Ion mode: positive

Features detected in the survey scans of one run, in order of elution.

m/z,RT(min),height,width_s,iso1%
393.064,3.34,8.0e1,4,-
504.973,3.34,7.7e1,4,-
209.055,3.34,7.0e1,3,-
950.015,3.34,5.7e1,2,-
942.141,3.34,4.8e1,2,-
871.056,3.34,4.6e1,2,-
518.065,3.34,4.5e1,4,-
1011.141,3.34,4.4e1,3,-
138.125,3.34,4.2e1,3,-
452.109,3.34,3.5e1,3,-
423.023,3.35,5.6e1,3,-
234.096,3.35,4.3e1,4,-
128.950,3.38,5.4e1,6,-
404.148,3.41,8.1e1,3,-
411.077,3.42,8.9e1,3,26
208.068,3.42,5.5e1,3,-
102.013,3.45,4.8e1,26,-
310.140,3.48,3.6e1,4,-
457.097,3.51,5.3e1,4,-
369.108,3.52,8.8e1,6,-
758.193,3.54,4.2e1,3,-
141.959,3.55,9.5e1,25,11
327.194,3.59,5.4e1,2,-
277.163,3.60,1.4e2,2,-
130.008,3.61,5.3e1,27,-
158.002,3.62,1.1e2,28,-
128.952,3.65,6.8e1,19,-
125.022,3.68,6.4e1,3,-
154.989,3.68,3.8e1,14,-
130.158,3.69,3.3e1,4,-
353.127,3.70,4.4e1,4,-
128.950,3.70,6.3e1,11,-
422.123,3.73,1.3e2,3,-
794.102,3.73,7.2e1,3,-
795.125,3.73,6.4e1,3,-
765.152,3.73,3.8e1,3,-
311.065,3.74,5.2e1,2,-
260.967,3.75,3.3e1,3,-
186.956,3.78,6.3e1,12,-
423.112,3.80,5.0e1,3,-
796.200,3.81,1.3e2,3,-
801.170,3.81,1.1e2,2,56
418.160,3.81,9.7e1,3,-
993.219,3.81,9.2e1,2,-
432.175,3.81,7.7e1,3,-
603.077,3.81,3.9e1,3,-
573.128,3.81,3.8e1,3,-
1213.234,3.81,3.3e1,2,-
673.102,3.82,1.4e2,3,-
414.072,3.82,1.2e2,3,33
773.220,3.82,1.0e2,2,-
378.015,3.82,9.3e1,3,39
405.151,3.82,9.3e1,3,16
792.209,3.82,9.3e1,2,-
415.081,3.82,7.7e1,3,-
174.968,3.82,6.0e1,4,-
1186.266,3.82,6.0e1,2,-
233.086,3.82,5.7e1,4,-
609.627,3.82,5.4e1,2,-
675.099,3.82,5.3e1,2,63
448.037,3.82,5.0e1,3,-
739.179,3.82,3.8e1,4,-
923.081,3.84,5.0e1,2,-
383.116,3.85,6.1e1,4,-
403.112,3.85,5.7e1,5,-
877.157,3.86,1.3e2,2,-
238.071,3.86,1.0e2,3,-
382.088,3.86,6.7e1,5,-
398.102,3.86,5.9e1,3,-
533.982,3.86,5.4e1,3,-
381.100,3.86,4.6e1,4,-
452.022,3.86,1.0e2,3,-
385.102,3.86,5.1e1,4,-
431.105,3.86,4.2e1,4,-
452.109,3.90,8.9e1,5,-
130.008,3.90,6.3e1,8,-
355.169,3.90,4.5e1,3,-
186.958,3.93,5.7e1,9,-
373.116,3.94,7.9e1,6,-
355.108,3.94,6.6e1,3,-
154.984,3.94,3.8e1,6,-
741.194,3.95,6.3e1,5,-
208.066,3.96,1.4e2,4,-
418.161,3.96,1.3e2,4,-
795.196,3.96,1.2e2,3,43
386.111,3.96,1.1e2,3,-
1197.217,3.96,6.3e1,3,-
175.040,3.96,6.0e1,4,-
811.114,3.97,1.4e2,3,-
409.100,3.97,1.1e2,4,30
665.090,3.97,1.0e2,3,-
432.176,3.97,9.5e1,3,-
790.247,3.97,7.2e1,2,-
242.099,3.97,3.8e1,3,-
813.129,3.97,3.5e1,4,-
433.103,3.97,1.3e2,3,23
341.131,3.97,8.3e1,3,-
595.145,3.97,7.1e1,5,-
781.147,3.97,4.2e1,3,-
700.250,3.98,6.2e1,3,-
538.178,3.99,1.2e2,3,28
225.145,4.00,6.7e1,3,-
387.192,4.01,1.0e2,3,-
418.230,4.01,7.1e1,2,-
355.110,4.01,6.4e1,3,-
795.323,4.01,5.6e1,2,-
189.126,4.01,4.9e1,3,-
343.113,4.01,3.9e1,4,-
149.094,4.01,3.7e1,3,-
163.110,4.01,3.6e1,4,-
787.202,4.04,6.7e1,4,-
141.959,4.05,9.2e1,48,-
130.007,4.06,5.8e1,8,-
102.013,4.07,4.3e1,6,-
154.990,4.10,4.7e1,7,-
130.966,4.13,9.3e1,62,-
207.064,4.14,8.8e1,3,-
104.033,4.16,7.0e1,3,-
326.058,4.17,5.9e1,3,-
325.049,4.18,9.5e1,3,-
102.014,4.19,4.4e1,8,-
182.973,4.19,3.8e1,8,-
102.012,4.19,4.3e1,17,-
476.289,4.21,5.0e1,3,-
154.983,4.21,4.2e1,4,-
648.065,4.24,5.7e1,3,-
162.054,4.25,1.0e2,3,-
376.038,4.25,7.0e1,3,-
698.157,4.25,6.3e1,4,-
699.138,4.25,6.2e1,4,-
648.050,4.25,3.7e1,4,-
231.046,4.26,1.1e2,3,-
127.038,4.26,9.6e1,3,-
669.190,4.26,6.7e1,3,-
417.060,4.27,9.1e1,4,39
449.097,4.29,1.3e2,3,42
186.956,4.29,7.1e1,20,-
235.618,4.33,1.1e2,2,-
237.187,4.33,9.6e1,3,-
575.159,4.35,1.3e2,4,-
741.206,4.35,5.6e1,3,-
772.235,4.36,5.4e1,4,-
186.953,4.38,8.4e1,10,-
182.974,4.38,3.7e1,10,-
130.008,4.39,6.5e1,32,-
443.286,4.40,1.3e2,3,-
154.986,4.41,4.4e1,8,-
512.187,4.41,7.5e1,3,45
741.188,4.41,3.5e1,4,-
452.021,4.43,9.2e1,3,-
422.009,4.43,5.9e1,4,-
453.027,4.43,5.2e1,3,23
535.982,4.43,4.4e1,3,-
118.033,4.43,3.8e1,3,-
206.048,4.44,9.9e1,3,-
421.007,4.44,9.5e1,4,-
205.044,4.44,8.0e1,4,-
177.050,4.44,6.6e1,4,-
479.062,4.45,5.7e1,3,-
534.986,4.45,5.3e1,4,-
447.089,4.45,3.4e1,5,-
239.059,4.46,4.1e1,4,-
412.208,4.47,5.0e1,3,-
225.146,4.54,1.4e2,3,17
440.100,4.54,1.4e2,3,-
165.127,4.54,6.4e1,4,-
189.124,4.54,5.5e1,3,-
441.107,4.55,7.7e1,3,-
575.160,4.55,3.8e1,4,-
165.124,4.56,3.9e1,5,-
1212.206,4.58,3.6e1,3,-
632.060,4.59,1.3e2,4,-
1210.198,4.59,4.8e1,3,-
528.040,4.60,1.2e2,4,-
287.051,4.60,4.4e1,4,-
601.135,4.60,4.1e1,4,-
1064.148,4.60,3.9e1,3,-
637.260,4.61,1.0e2,4,-
653.257,4.61,4.2e1,4,-
154.985,4.61,4.0e1,6,-
186.955,4.65,7.5e1,11,-
219.098,4.68,8.0e1,4,-
540.230,4.68,5.0e1,5,-
111.982,4.69,3.6e1,12,-
374.136,4.71,6.9e1,3,-
512.186,4.71,6.2e1,5,-
128.951,4.74,6.8e1,61,-
237.107,4.74,6.1e1,4,-
325.103,4.77,6.9e1,4,25
325.098,4.78,6.7e1,6,-
457.101,4.78,5.8e1,5,30
441.124,4.79,1.4e2,4,-
355.113,4.79,8.6e1,5,39
155.070,4.79,4.2e1,3,-
373.123,4.79,3.6e1,5,-
130.007,4.81,5.8e1,15,-
102.012,4.82,5.5e1,29,-
141.959,4.83,9.3e1,23,-
350.002,4.85,1.2e2,6,-
436.019,4.86,1.4e2,4,-
803.100,4.86,5.6e1,3,-
1072.114,4.86,5.4e1,5,-
335.056,4.86,4.7e1,4,-
719.089,4.87,1.4e2,4,-
1059.114,4.87,1.1e2,4,-
426.151,4.87,1.0e2,4,-
1019.181,4.87,9.1e1,3,57
619.055,4.87,8.8e1,3,33
682.137,4.87,8.5e1,4,-
1413.195,4.87,8.4e1,3,-
665.113,4.87,8.2e1,3,-
1143.165,4.87,8.0e1,3,53
229.974,4.87,7.8e1,10,-
1399.169,4.87,6.2e1,3,-
696.145,4.87,5.9e1,3,-
1021.200,4.87,5.7e1,3,-
176.043,4.87,5.3e1,4,-
1071.123,4.87,4.0e1,3,-
367.005,4.87,3.8e1,3,-
559.076,4.87,3.6e1,4,-
1401.200,4.87,3.4e1,3,-
1383.230,4.87,3.3e1,3,-
987.170,4.88,1.4e2,4,60
513.078,4.88,1.3e2,4,28
1038.225,4.88,1.0e2,3,54
545.108,4.88,1.0e2,4,-
700.140,4.88,1.0e2,3,-
738.067,4.88,8.5e1,9,-
1060.101,4.88,7.7e1,4,72
369.089,4.88,7.5e1,3,-
373.071,4.88,7.0e1,3,-
331.111,4.88,6.6e1,5,-
634.096,4.88,6.3e1,3,-
601.042,4.88,5.8e1,5,43
326.060,4.88,5.5e1,11,-
1043.170,4.88,5.3e1,5,-
357.067,4.88,4.6e1,4,-
987.157,4.89,1.2e2,3,69
680.124,4.89,1.2e2,4,-
413.005,4.89,8.1e1,5,-
776.064,4.89,4.5e1,4,-
707.102,4.89,4.0e1,5,61
397.008,4.89,3.7e1,4,-
147.043,4.90,5.7e1,6,-
817.122,4.90,4.7e1,4,-
812.117,4.90,6.9e1,4,-
439.999,4.90,4.4e1,5,-
257.098,4.91,1.1e2,4,17
464.198,4.91,1.1e2,4,-
179.070,4.91,8.6e1,4,-
469.167,4.91,4.1e1,5,-
472.051,4.92,6.3e1,4,-
251.181,4.92,4.4e1,2,-
561.144,4.94,1.0e2,4,35
365.161,4.94,6.1e1,3,-
690.077,4.95,3.6e1,4,-
381.039,4.95,3.4e1,5,-
339.065,4.96,1.4e2,7,-
372.117,4.96,9.7e1,3,-
739.052,4.96,8.6e1,4,-
799.312,4.96,5.4e1,3,-
1128.041,4.96,4.6e1,5,-
207.477,4.96,4.3e1,2,-
719.075,4.96,1.4e2,5,-
207.417,4.96,8.7e1,4,-
393.992,4.96,8.3e1,5,-
733.057,4.96,7.1e1,4,-
355.059,4.96,6.4e1,3,-
209.069,4.96,6.1e1,5,-
704.125,4.96,5.4e1,3,-
343.095,4.96,4.8e1,3,-
732.069,4.96,3.9e1,3,-
380.034,4.96,3.8e1,4,-
398.991,4.96,3.4e1,5,-
529.017,4.97,7.5e1,2,-
1181.258,5.01,6.0e1,5,69
538.210,5.05,4.4e1,6,-
143.041,5.07,3.5e1,25,-
182.190,5.07,9.1e1,4,-
110.017,5.08,4.1e1,23,-
110.019,5.09,3.4e1,7,-
335.053,5.11,6.6e1,5,-
559.180,5.11,5.4e1,4,38
612.091,5.11,4.9e1,4,50
207.139,5.11,4.3e1,4,-
541.177,5.11,3.9e1,4,-
317.044,5.11,3.3e1,3,-
111.981,5.12,3.8e1,13,-
237.111,5.17,8.5e1,4,-
222.096,5.19,8.5e1,5,-
384.145,5.19,5.6e1,3,-
238.093,5.20,5.8e1,5,-
437.050,5.20,4.7e1,6,-
188.110,5.21,5.8e1,4,-
487.109,5.29,4.3e1,3,-
237.110,5.32,8.6e1,4,-
154.989,5.32,4.4e1,16,-
502.158,5.38,4.8e1,2,45
557.145,5.40,4.5e1,5,-
692.082,5.41,6.2e1,4,59
638.224,5.41,4.4e1,6,49
624.203,5.42,8.8e1,4,40
610.195,5.42,8.6e1,3,-
615.148,5.42,5.0e1,5,-
207.064,5.43,9.9e1,7,-
559.151,5.45,5.6e1,4,-
182.983,5.51,4.2e1,4,-
128.952,5.56,7.7e1,38,-
111.984,5.62,4.1e1,28,-
154.989,5.68,4.5e1,13,-
647.085,5.71,5.5e1,5,-
615.154,5.72,5.4e1,4,-
102.013,5.72,4.9e1,61,-
207.157,5.72,3.9e1,5,-
665.261,5.72,3.8e1,5,-
207.063,5.72,1.2e2,7,15
646.077,5.72,7.3e1,6,-
351.100,5.72,7.2e1,6,-
777.307,5.72,4.8e1,6,45
351.105,5.73,7.3e1,4,-
617.127,5.73,6.3e1,3,-
207.153,5.73,4.2e1,5,-
624.200,5.75,3.5e1,7,-
112.017,5.76,3.4e1,18,-
603.258,5.78,4.9e1,3,-
309.223,5.78,4.7e1,7,-
111.986,5.78,3.8e1,5,-
154.988,5.80,5.3e1,5,-
422.119,5.89,9.8e1,6,-
467.061,5.89,3.9e1,9,-
531.024,5.89,3.4e1,2,-
138.127,5.89,1.1e2,7,-
875.257,5.89,5.5e1,5,-
422.112,5.90,9.9e1,6,-
414.153,5.90,9.7e1,5,-
218.103,5.90,8.8e1,8,-
434.062,5.90,5.5e1,4,-
474.150,5.91,4.5e1,6,23
252.105,5.92,1.2e2,8,-
534.025,5.92,7.9e1,6,-
453.065,5.92,4.2e1,7,-
102.017,5.93,5.3e1,7,-
575.159,5.94,7.0e1,11,-
369.111,5.95,8.8e1,6,30
325.099,6.00,4.3e1,6,-
575.164,6.02,6.2e1,7,-
207.064,6.03,3.7e1,9,-
160.077,6.09,3.7e1,5,-
336.102,6.10,7.9e1,6,-
111.982,6.10,3.8e1,29,-
369.117,6.12,3.4e1,4,-
171.992,6.16,3.5e1,12,-
111.986,6.16,3.7e1,6,-
186.956,6.21,9.7e1,86,-
182.973,6.23,4.8e1,4,-
154.988,6.24,6.5e1,26,-
576.161,6.26,4.8e1,9,-
677.256,6.29,4.5e1,3,-
112.016,6.29,3.9e1,28,-
576.169,6.30,3.7e1,6,-
156.967,6.33,3.6e1,9,-
597.102,6.34,4.1e1,4,25
596.104,6.36,4.6e1,8,-
525.181,6.37,7.5e1,9,-
111.983,6.38,4.5e1,30,-
677.252,6.38,5.0e1,4,-
143.040,6.47,3.6e1,14,-
154.987,6.72,4.9e1,5,-
111.981,6.77,4.4e1,8,-
112.016,6.80,4.9e1,43,-
111.985,6.81,3.5e1,6,-
154.988,6.84,5.3e1,15,-
158.001,6.88,1.0e2,8,-
111.984,6.89,4.1e1,3,-
102.013,6.92,5.7e1,63,-
158.002,6.93,1.2e2,396,-
159.966,6.93,3.5e1,38,-
169.977,7.05,3.4e1,16,-
141.959,7.11,8.6e1,57,-
182.974,7.13,4.3e1,7,-
154.990,7.15,5.5e1,17,-
615.263,7.16,4.5e1,2,-
615.271,7.22,3.3e1,5,-
154.986,7.26,4.8e1,8,-
182.973,7.28,4.1e1,4,-
115.967,7.28,3.4e1,9,-
226.175,7.31,4.0e1,4,-
102.014,7.32,4.7e1,6,-
102.012,7.43,5.5e1,25,-
158.001,7.45,1.2e2,8,-
159.965,7.45,3.6e1,21,-
154.990,7.48,4.9e1,9,-
143.040,7.48,3.5e1,4,-
154.989,7.61,6.0e1,10,-
156.974,7.62,3.8e1,5,-
186.956,7.66,1.1e2,87,-
159.967,7.77,3.6e1,23,-
130.967,7.85,1.1e2,281,-
169.978,7.89,3.4e1,29,-
128.952,7.96,1.1e2,306,-
